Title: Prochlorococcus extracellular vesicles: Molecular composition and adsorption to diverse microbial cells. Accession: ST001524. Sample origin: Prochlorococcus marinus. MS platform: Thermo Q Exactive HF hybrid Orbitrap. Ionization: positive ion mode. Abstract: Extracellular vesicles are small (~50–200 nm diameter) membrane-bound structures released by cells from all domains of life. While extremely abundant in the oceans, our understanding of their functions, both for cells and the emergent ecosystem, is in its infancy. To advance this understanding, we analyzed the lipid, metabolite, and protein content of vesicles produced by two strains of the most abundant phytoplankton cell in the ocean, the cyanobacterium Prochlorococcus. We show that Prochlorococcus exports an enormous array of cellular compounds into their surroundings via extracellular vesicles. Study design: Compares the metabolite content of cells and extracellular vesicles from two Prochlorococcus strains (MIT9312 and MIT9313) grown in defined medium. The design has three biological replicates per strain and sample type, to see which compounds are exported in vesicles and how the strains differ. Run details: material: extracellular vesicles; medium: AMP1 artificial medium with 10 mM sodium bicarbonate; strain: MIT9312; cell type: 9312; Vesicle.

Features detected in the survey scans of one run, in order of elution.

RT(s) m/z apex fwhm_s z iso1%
6 102.055 4.6e5 4 - -
6 137.082 4.6e5 4 - -
6 167.092 4.5e5 4 - -
6 138.066 3.8e5 26 - -
6 153.077 3.8e5 3 - -
6 116.071 3.4e5 7 - -
6 81.045 3.4e5 5 - -
6 139.061 1.3e5 9 - -
7 117.066 6.5e5 5 - -
7 128.082 6.0e5 3 - -
7 144.113 5.8e5 3 - -
7 111.056 5.8e5 5 - -
7 100.051 5.6e5 5 - -
7 152.118 5.5e5 6 - -
7 116.082 5.0e5 4 - -
7 154.097 4.5e5 5 - -
7 89.071 3.7e5 3 - -
7 144.077 3.5e5 3 - -
7 139.087 3.5e5 4 - -
7 131.082 3.4e5 3 - -
7 96.056 3.1e5 5 - -
7 150.103 3.1e5 7 - -
7 99.067 3.0e5 3 - -
7 129.066 2.9e5 3 - -
7 112.076 2.8e5 4 - -
7 166.097 2.8e5 4 - -
7 143.082 2.8e5 4 - -
7 96.045 2.5e5 10 - -
7 144.102 2.3e5 6 - -
7 142.123 2.1e5 3 - -
7 155.081 1.4e5 7 - -
7 169.097 1.4e5 4 - -
7 170.092 1.3e5 12 - -
7 137.071 1.0e5 7 - -
7 108.056 9.8e4 9 - -
8 462.820 4.9e5 3 - -
8 312.892 4.8e5 3 - -
8 502.813 3.7e5 3 - -
8 306.858 3.7e5 3 - -
8 266.866 3.6e5 4 - -
8 654.830 3.3e5 3 - -
8 502.838 3.2e5 3 - -
8 440.839 3.0e5 3 - -
8 568.785 3.0e5 3 - -
8 105.043 2.9e5 15 - -
8 330.877 2.9e5 3 - -
8 592.803 2.5e5 3 - -
8 648.821 2.4e5 3 - -
8 530.830 2.4e5 3 - -
8 658.775 2.3e5 3 - -
8 236.922 2.2e5 4 - -
8 110.060 2.1e5 19 - -
8 276.914 1.8e5 3 - -
8 307.096 1.7e5 4 - -
8 136.076 1.6e5 6 - -
8 141.066 1.4e5 37 - -
8 80.948 1.2e5 23 - -
8 123.055 7.6e4 19 - -
10 436.152 2.3e5 15 - -
10 252.025 1.4e5 15 - -
10 166.975 1.2e5 25 - -
10 294.952 9.3e4 31 - -
10 208.001 5.8e4 25 - -
10 142.061 5.0e4 57 - -
11 272.970 3.1e5 93 - -
11 168.077 6.3e4 38 - -
11 188.027 4.7e4 21 - -
11 134.096 4.4e4 24 - -
12 212.033 2.7e5 29 - -
12 335.978 1.5e5 92 - -
12 92.037 8.9e4 106 - -
12 164.082 5.2e4 90 - -
13 163.033 5.6e4 91 - -
13 136.022 5.3e4 24 - -
13 150.128 5.2e4 90 - -
13 253.059 4.8e4 51 - -
14 94.066 6.3e5 33 1 7
15 104.107 1.1e5 16 - -
17 88.113 2.4e5 93 - -
18 116.107 2.5e5 59 - -
18 108.081 2.4e5 40 - -
19 536.166 1.3e5 126 - -
19 122.097 1.2e5 60 - -
19 130.065 8.5e4 72 - -
19 124.112 6.2e4 93 - -
23 179.126 2.9e5 94 - -
23 136.112 7.7e4 37 - -
23 91.030 5.2e4 99 - -
25 103.132 9.7e4 74 - -
28 377.004 8.7e4 92 - -
28 153.139 7.0e4 93 - -
29 235.081 1.2e5 92 - -
30 124.041 4.9e4 11 - -
35 214.100 5.2e4 24 - -
37 105.045 5.7e4 103 - -
39 124.041 4.6e4 9 - -
43 144.081 1.3e5 56 - -
43 148.112 4.5e4 70 - -
43 120.056 4.3e4 28 - -
44 158.096 2.2e5 60 - -
